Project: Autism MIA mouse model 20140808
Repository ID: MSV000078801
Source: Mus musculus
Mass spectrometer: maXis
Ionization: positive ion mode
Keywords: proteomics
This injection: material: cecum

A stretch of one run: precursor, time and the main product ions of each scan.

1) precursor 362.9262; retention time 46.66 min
72.9143 [474]
102.1250 [313]
144.0855 [347]
158.9636 [711]
159.0632 [195]
206.0086 [203]
223.0041 [195]
226.9487 [999]
261.0970 [381]
317.1567 [288]
319.3062 [372]
330.0475 [212]
332.2728 [144]
360.2773 [161]
360.3340 [356]
360.3642 [322]
361.0893 [398]
361.1459 [347]

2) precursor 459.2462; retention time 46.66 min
126.1477 [448]
166.0882 [379]
172.9381 [344]
184.9838 [198]
186.1865 [138]
189.0244 [388]
191.1738 [517]
194.9922 [86]
248.8671 [456]
262.8091 [267]
286.2314 [362]
293.8268 [388]
324.9807 [241]
339.2868 [327]
364.2322 [258]
373.3085 [336]
391.2105 [327]
421.1079 [215]
421.2303 [362]
452.9441 [215]
454.7910 [224]
456.2977 [413]
456.3869 [207]
457.2456 [258]
457.3197 [706]
457.3528 [353]
459.2403 [999]

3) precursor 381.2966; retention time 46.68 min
121.1051 [268]
153.0277 [239]
160.1133 [188]
172.1260 [195]
242.9245 [282]
257.1187 [203]
315.0959 [326]
338.3282 [224]
342.2567 [282]
343.0628 [290]
366.3000 [65]
379.1482 [239]
379.2101 [195]
379.2450 [181]
379.2798 [290]
379.3186 [224]
381.2973 [999]

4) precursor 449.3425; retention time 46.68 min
150.0658 [140]
188.0881 [193]
195.0063 [120]
226.9515 [177]
235.9219 [156]
254.1525 [124]
297.2043 [136]
300.0735 [128]
306.3335 [108]
317.1818 [177]
329.2499 [144]
330.2321 [84]
337.1625 [177]
350.3938 [140]
359.4290 [148]
376.2267 [165]
379.2527 [148]
379.2915 [88]
380.2215 [160]
381.2967 [999]
381.3368 [165]
382.2856 [225]
382.3019 [148]
382.3152 [148]
383.2829 [128]
383.3179 [96]
383.3491 [148]
415.4718 [84]
447.2943 [514]
447.3577 [189]

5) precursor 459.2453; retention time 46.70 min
109.1010 [185]
114.0598 [231]
133.0771 [185]
148.9187 [92]
150.8394 [92]
227.2325 [134]
285.2007 [180]
309.0724 [157]
339.3833 [88]
353.2480 [208]
360.3354 [69]
364.0477 [106]
377.1347 [180]
410.3617 [185]
411.3209 [143]
421.3462 [111]
430.4850 [171]
439.4300 [79]
441.1281 [97]
447.1835 [116]
455.3442 [116]
456.1635 [208]
457.2089 [199]
457.2487 [259]
457.3175 [347]
457.3729 [180]
459.2465 [999]

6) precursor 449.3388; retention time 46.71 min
107.9699 [183]
182.1235 [190]
225.0735 [169]
232.1536 [93]
232.9329 [114]
278.1492 [114]
289.1397 [148]
303.3591 [165]
358.6652 [131]
364.8563 [110]
368.3360 [86]
376.1854 [72]
377.0536 [83]
377.4630 [93]
379.2579 [158]
380.1566 [93]
380.2729 [162]
381.2080 [127]
381.2987 [999]
382.0072 [79]
382.2999 [410]
383.2957 [90]
384.1214 [138]
385.1919 [110]
385.2953 [127]
389.3535 [121]
404.2798 [162]
405.9348 [86]
433.2660 [114]
446.2841 [121]
447.2428 [190]
447.2823 [338]
447.3559 [134]
447.3885 [183]
449.3330 [300]

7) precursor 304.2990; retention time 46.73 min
105.0886 [377]
124.0732 [143]
165.0554 [158]
186.0653 [209]
228.1989 [260]
233.0849 [184]
233.2246 [189]
269.1893 [270]
270.1853 [194]
280.6889 [285]
302.2182 [219]
302.2694 [189]
304.3004 [999]

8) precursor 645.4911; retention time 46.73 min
127.1128 [781]
143.9097 [609]
164.9226 [687]
221.1266 [577]
232.0600 [624]
262.2659 [671]
272.0646 [640]
278.9294 [999]
345.2885 [609]
365.2821 [624]
371.2041 [671]
372.4234 [734]
383.9543 [812]
440.1518 [609]
479.2462 [593]
507.1252 [593]
509.3560 [687]
514.9060 [593]
532.2222 [812]
537.3032 [577]
574.5660 [702]
575.4434 [718]
576.3763 [702]
601.4188 [609]
612.3987 [671]
613.9349 [624]
614.3587 [812]
632.6398 [655]
642.2184 [718]
642.3716 [609]
642.4079 [609]
642.4453 [812]
642.4998 [702]
643.4247 [921]
643.4907 [655]

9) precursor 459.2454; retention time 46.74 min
131.1619 [250]
169.9889 [183]
195.0015 [219]
218.1649 [256]
222.8598 [219]
282.3136 [268]
285.2480 [311]
311.0370 [238]
333.2139 [183]
356.2182 [122]
368.6532 [73]
378.1359 [128]
389.2322 [165]
391.2552 [231]
427.3063 [244]
440.3396 [195]
441.4752 [317]
456.2147 [256]
456.3573 [268]
457.2038 [207]
457.3123 [213]
457.3464 [158]
459.2498 [999]

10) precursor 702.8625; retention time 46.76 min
97.1013 [315]
109.1036 [315]
120.9573 [346]
120.9726 [378]
158.9655 [755]
164.9335 [378]
173.1175 [378]
184.0705 [440]
226.9541 [999]
227.9476 [472]
228.0257 [322]
294.9478 [346]
295.0958 [330]
297.1999 [551]
314.2765 [378]
403.4529 [315]
423.2404 [362]
423.3222 [338]
430.9198 [755]
484.3198 [362]
495.3482 [354]
499.9081 [322]
561.4795 [440]
563.5075 [315]
563.5446 [330]
564.4902 [354]
566.8953 [488]
636.5446 [354]
637.4128 [472]
662.2288 [330]
672.9356 [362]
673.5547 [322]
677.1151 [480]
682.8187 [448]
699.6154 [456]
700.5009 [621]

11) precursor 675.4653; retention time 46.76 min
156.0148 [415]
157.0971 [381]
198.9736 [440]
207.1079 [372]
273.2051 [406]
280.2039 [474]
303.1979 [339]
318.1200 [406]
323.1867 [356]
336.2166 [339]
339.2551 [432]
362.9502 [406]
363.2420 [432]
374.9966 [330]
377.1676 [322]
401.9246 [406]
430.9041 [330]
489.1982 [449]
493.4117 [398]
503.3551 [406]
537.3101 [483]
543.3698 [483]
553.2687 [322]
607.0936 [432]
655.5272 [474]
671.9507 [398]
672.2498 [415]
672.4365 [432]
672.4943 [508]
672.9302 [719]
672.9821 [322]
673.4365 [991]
673.4765 [898]
673.5097 [999]
673.9367 [390]
675.4643 [940]

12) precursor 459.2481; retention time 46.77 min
131.0779 [206]
135.1199 [255]
142.9360 [144]
150.1374 [189]
162.0500 [140]
176.2102 [164]
177.1644 [90]
202.0988 [238]
207.2047 [95]
245.8947 [177]
264.7680 [119]
276.1441 [230]
339.3045 [259]
354.9666 [156]
361.2694 [95]
363.2677 [132]
369.0817 [193]
385.3629 [160]
417.3611 [177]
434.1826 [177]
440.3781 [173]
442.2787 [160]
447.2606 [152]
456.1989 [127]
456.3476 [160]
457.2368 [164]
457.3399 [197]
457.3484 [164]
459.2520 [999]

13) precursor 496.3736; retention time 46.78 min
134.9998 [462]
158.9606 [264]
189.1132 [413]
202.1195 [586]
216.1337 [248]
219.1622 [330]
226.9493 [999]
240.1477 [289]
261.2177 [297]
271.1837 [256]
275.1009 [314]
295.1357 [363]
314.2970 [297]
355.2776 [264]
362.9250 [396]
363.0100 [239]
363.9426 [281]
368.2723 [281]
384.2434 [305]
385.3356 [256]
387.2467 [272]
427.0565 [297]
429.3361 [297]
431.1756 [347]
452.3702 [347]
453.3325 [231]
454.3322 [281]
455.3075 [322]
456.3179 [289]
457.3591 [347]
458.2441 [504]
493.2826 [272]
493.3823 [437]
494.2237 [289]
494.3077 [248]
494.3540 [272]

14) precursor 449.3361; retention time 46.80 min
152.0772 [60]
156.9488 [52]
158.9680 [65]
174.9418 [65]
243.9492 [73]
317.9968 [114]
326.9520 [67]
337.2646 [73]
338.1782 [52]
358.1898 [105]
376.0801 [41]
377.4194 [54]
379.2682 [69]
380.8808 [62]
381.2979 [999]
381.4165 [125]
382.1042 [116]
382.3062 [232]
382.4424 [41]
383.1894 [69]
383.3032 [271]
403.2793 [62]
407.1404 [32]
409.2857 [73]
410.9286 [69]
431.3835 [34]
447.2410 [56]
447.3043 [109]
447.3377 [90]
447.4513 [60]
449.3381 [148]

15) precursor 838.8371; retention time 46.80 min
109.1152 [354]
158.9580 [432]
172.1077 [269]
173.0769 [390]
184.0685 [369]
226.9530 [999]
226.9810 [340]
280.1350 [283]
294.9497 [475]
313.2771 [312]
324.2180 [305]
362.9181 [617]
362.9405 [432]
424.3093 [290]
430.9167 [432]
439.1161 [340]
456.3151 [319]
461.3153 [361]
479.3357 [319]
566.8884 [383]
566.9207 [460]
582.4022 [404]
631.1577 [269]
634.8644 [376]
652.5215 [333]
654.6515 [326]
655.6236 [354]
673.3015 [319]
702.8583 [567]
770.8500 [298]
798.9990 [298]
825.9372 [298]
835.5363 [290]
835.5685 [340]
836.5255 [376]
836.6599 [312]

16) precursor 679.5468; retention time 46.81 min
53.0823 [220]
109.1069 [235]
134.9989 [220]
197.9747 [196]
202.1230 [196]
204.0357 [206]
218.1552 [274]
286.6860 [264]
320.2666 [240]
331.2156 [255]
333.1545 [240]
348.2753 [206]
362.8752 [191]
373.1014 [206]
383.2478 [186]
385.1434 [220]
385.1710 [206]
404.2527 [260]
421.2674 [240]
474.9315 [206]
495.2688 [401]
538.4908 [220]
594.4461 [215]
611.2076 [353]
613.2614 [245]
615.5026 [279]
650.4355 [220]
663.4573 [279]
666.5132 [215]
675.5374 [240]
676.5168 [191]
677.3443 [235]
677.4600 [348]
677.5300 [999]
677.8030 [230]
679.5453 [416]

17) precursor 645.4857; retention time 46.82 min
144.9319 [140]
148.9790 [182]
164.9245 [179]
190.1225 [161]
218.1524 [179]
262.0559 [221]
285.2805 [144]
287.9904 [130]
322.2126 [179]
335.1501 [161]
378.9082 [189]
416.2829 [175]
439.7998 [147]
463.3549 [130]
473.0917 [137]
494.6939 [137]
540.8746 [137]
567.1951 [140]
577.3824 [144]
578.4932 [151]
580.3264 [133]
596.8290 [158]
598.3116 [151]
601.4326 [133]
628.3884 [144]
628.4582 [151]
629.5005 [133]
631.6276 [151]
642.5045 [266]
643.0780 [172]
643.3100 [203]
643.4154 [147]
643.4832 [256]
643.5209 [200]
643.5333 [147]
645.4930 [999]

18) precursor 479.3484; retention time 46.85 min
121.1055 [250]
123.0255 [211]
124.9394 [211]
172.1344 [241]
194.9942 [301]
196.1053 [177]
218.1501 [159]
285.3351 [215]
286.2696 [194]
343.1228 [177]
368.3934 [155]
377.1889 [146]
381.2935 [314]
382.2960 [194]
383.3075 [159]
400.8550 [168]
409.3313 [276]
409.3877 [202]
411.1235 [159]
411.3493 [138]
413.2712 [172]
413.3359 [370]
414.2824 [138]
415.3637 [254]
437.2820 [138]
439.1298 [181]
439.1634 [215]
445.2012 [159]
453.3354 [207]
454.3606 [202]
461.2059 [164]
476.3976 [181]
477.0979 [190]
477.3455 [155]
477.4324 [151]
479.3477 [999]

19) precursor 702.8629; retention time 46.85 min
117.0910 [126]
129.9917 [126]
134.9994 [138]
158.9650 [314]
164.0070 [138]
167.9752 [126]
184.0778 [243]
212.1536 [178]
226.9510 [888]
294.9539 [145]
327.1760 [126]
343.1339 [148]
362.9272 [129]
430.9116 [999]
436.2472 [163]
438.8759 [132]
459.2905 [175]
461.2802 [126]
472.1076 [123]
495.2927 [166]
559.4570 [138]
561.4840 [157]
562.4758 [123]
564.5197 [123]
566.8892 [234]
567.5095 [132]
573.4175 [145]
591.5671 [157]
612.4525 [145]
633.4891 [123]
639.4898 [221]
654.5520 [166]
672.4380 [135]
699.0441 [145]
699.2806 [141]
701.3592 [160]

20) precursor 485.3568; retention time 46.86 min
117.0674 [222]
119.0182 [152]
189.1072 [99]
206.1179 [193]
217.0531 [177]
222.8626 [201]
266.2123 [197]
340.2375 [148]
351.8779 [132]
359.2153 [115]
368.8936 [140]
370.7060 [111]
393.1728 [160]
393.2083 [160]
411.3211 [95]
419.1534 [193]
441.2953 [123]
442.1353 [181]
443.2147 [136]
464.2160 [132]
465.2373 [152]
466.4862 [123]
467.3326 [160]
468.2444 [99]
468.2809 [136]
482.2498 [201]
482.2866 [164]
482.3328 [132]
482.3677 [119]
482.4158 [152]
482.8019 [284]
483.2328 [132]
483.3110 [107]
483.3405 [275]
483.3700 [243]
485.3571 [999]

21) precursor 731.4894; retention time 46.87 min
135.0047 [274]
141.1322 [255]
158.8808 [331]
184.0750 [585]
226.9520 [299]
241.1619 [305]
280.2524 [344]
285.1201 [261]
371.1630 [261]
372.1737 [465]
439.2634 [312]
485.3069 [267]
522.1548 [255]
548.4636 [312]
551.3267 [267]
555.7570 [318]
566.8796 [286]
587.5500 [286]
590.5808 [267]
592.4717 [299]
599.4310 [687]
600.4304 [477]
609.4248 [299]
619.2213 [318]
642.7068 [261]
663.4285 [267]
686.4417 [999]
687.2087 [490]
687.4567 [382]
688.4671 [305]
692.9431 [369]
694.8457 [318]
728.0383 [388]
728.5136 [388]
729.5028 [420]
731.4900 [630]

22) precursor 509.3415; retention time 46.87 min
142.0218 [152]
142.9380 [143]
147.9981 [177]
195.0039 [362]
198.9783 [194]
200.1074 [202]
213.0785 [202]
270.1851 [173]
279.2414 [211]
299.1211 [173]
337.2621 [207]
362.4031 [143]
371.0889 [164]
371.2077 [135]
373.2755 [139]
413.2509 [160]
413.2873 [131]
414.2864 [148]
441.1282 [156]
441.2994 [148]
442.8965 [181]
448.5175 [232]
461.2272 [152]
463.3734 [126]
467.3541 [177]
469.3766 [228]
474.3006 [135]
490.3795 [143]
491.2650 [156]
491.5426 [131]
494.1957 [152]
506.4624 [164]
507.2775 [434]
507.3286 [261]
507.3806 [156]
509.3481 [999]

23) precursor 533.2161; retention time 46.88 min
93.0412 [417]
133.9893 [733]
142.9390 [999]
143.0664 [379]
144.9299 [455]
164.9352 [670]
197.0839 [379]
271.9923 [404]
295.1246 [733]
329.1179 [417]
393.2358 [556]
397.2641 [417]
402.2136 [506]
402.2608 [392]
410.3457 [544]
413.2712 [430]
421.2565 [506]
435.2509 [455]
462.2612 [404]
463.3434 [392]
465.3359 [480]
465.3775 [759]
466.4002 [872]
467.3541 [417]
468.4164 [404]
474.2919 [480]
479.2894 [493]
489.3321 [379]
500.7685 [430]
515.0049 [455]
530.2516 [392]
530.4061 [594]
531.2864 [493]
531.3414 [644]
531.4007 [493]
533.2130 [999]

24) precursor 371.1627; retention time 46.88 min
158.9986 [336]
175.1634 [310]
177.1612 [379]
181.0972 [534]
211.1035 [448]
228.9984 [413]
259.2410 [344]
272.9934 [112]
275.1562 [233]
332.1183 [482]
368.3438 [258]
369.1494 [310]
369.2595 [319]
369.3022 [413]
369.3482 [310]
371.1646 [999]

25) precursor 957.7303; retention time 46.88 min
158.9621 [206]
187.0021 [237]
211.9972 [293]
226.9510 [592]
242.9190 [391]
255.0925 [221]
286.9765 [237]
366.2250 [196]
381.3011 [494]
397.2303 [211]
513.3817 [196]
514.8605 [232]
529.2350 [196]
553.3594 [247]
556.3759 [242]
597.2223 [345]
597.2730 [201]
599.4258 [999]
600.4311 [278]
603.2506 [211]
621.7386 [221]
669.4807 [227]
672.1691 [268]
685.4001 [221]
687.2129 [216]
690.4224 [283]
692.7808 [242]
752.8021 [206]
774.9215 [263]
776.4832 [221]
777.8358 [211]
785.5913 [242]
889.5519 [211]
912.2609 [201]
955.2285 [211]
955.4990 [232]

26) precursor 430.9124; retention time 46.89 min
86.1075 [123]
88.8900 [170]
90.9737 [123]
120.9611 [116]
146.1125 [143]
151.0789 [157]
158.9663 [467]
159.9680 [126]
172.1631 [116]
197.2068 [133]
199.0316 [130]
213.0409 [174]
226.9536 [999]
227.0948 [147]
227.9477 [191]
228.0457 [37]
228.9578 [109]
279.3412 [133]
294.9267 [116]
347.1717 [109]
353.2408 [136]
365.3015 [82]
386.0923 [51]
410.3660 [123]
413.4088 [61]
428.2932 [65]
428.3467 [198]
429.3226 [92]
429.3570 [256]

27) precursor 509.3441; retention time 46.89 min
126.9715 [345]
142.9333 [392]
174.1307 [345]
195.0041 [458]
214.1248 [401]
233.0848 [308]
238.9653 [401]
272.0612 [364]
302.2140 [458]
314.2927 [485]
320.8766 [411]
328.9950 [345]
335.3588 [551]
360.0035 [373]
362.2064 [327]
369.3445 [327]
371.1629 [401]
372.1585 [411]
378.2789 [448]
413.2730 [345]
419.2838 [317]
457.1071 [317]
469.3122 [327]
471.2527 [308]
471.3045 [345]
476.3166 [355]
491.3004 [411]
493.3520 [355]
507.1564 [345]
507.2191 [411]
507.2664 [877]
507.3233 [999]
507.3557 [364]
507.3854 [682]
507.4610 [355]
507.8116 [551]

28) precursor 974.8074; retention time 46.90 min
198.9755 [245]
226.9494 [999]
265.9659 [310]
279.2316 [374]
294.9443 [234]
308.9783 [298]
309.1566 [280]
335.2277 [240]
362.9245 [573]
363.9265 [234]
376.2975 [251]
397.0938 [292]
397.2761 [240]
401.9427 [228]
407.1780 [257]
487.2759 [240]
513.3323 [263]
519.3372 [321]
530.2650 [240]
542.8622 [257]
542.9826 [257]
553.2662 [240]
562.2497 [234]
588.5394 [315]
589.5281 [450]
593.3241 [245]
613.3043 [269]
702.8834 [286]
727.3412 [245]
838.8452 [368]
838.9210 [257]
839.9716 [304]
840.8405 [479]
850.5490 [257]
906.5005 [321]
907.3312 [257]

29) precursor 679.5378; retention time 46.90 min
164.8587 [282]
164.9226 [650]
184.8873 [315]
226.9494 [261]
235.1629 [302]
331.1155 [282]
337.0979 [261]
343.1266 [282]
343.2187 [375]
353.2781 [261]
371.2040 [362]
417.2810 [329]
435.2661 [335]
449.2086 [261]
455.2852 [322]
465.2803 [261]
465.7050 [282]
513.3053 [309]
514.1797 [288]
537.5243 [355]
538.1514 [322]
538.4836 [275]
566.3497 [315]
613.2599 [456]
613.3527 [282]
613.4922 [288]
650.4337 [329]
650.9422 [409]
658.5569 [295]
661.5352 [295]
665.4483 [268]
676.4705 [577]
677.3397 [315]
677.4594 [389]
677.5208 [684]
679.5470 [999]

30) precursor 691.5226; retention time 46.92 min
142.9473 [159]
164.0221 [175]
164.9257 [182]
184.0768 [203]
198.9809 [159]
244.9281 [138]
255.0351 [162]
270.9832 [182]
282.2263 [135]
298.2720 [142]
317.1400 [145]
362.9371 [138]
382.3111 [149]
407.2577 [149]
408.2834 [135]
420.8849 [240]
422.8711 [189]
436.3049 [165]
455.2336 [135]
485.3765 [162]
486.3627 [159]
491.2336 [135]
577.1530 [152]
612.2668 [189]
612.3091 [159]
623.1669 [132]
626.3925 [145]
628.4346 [145]
648.8305 [155]
650.4016 [149]
674.4232 [145]
688.4253 [334]
688.4992 [236]
688.5342 [223]
689.5212 [999]
691.5135 [385]
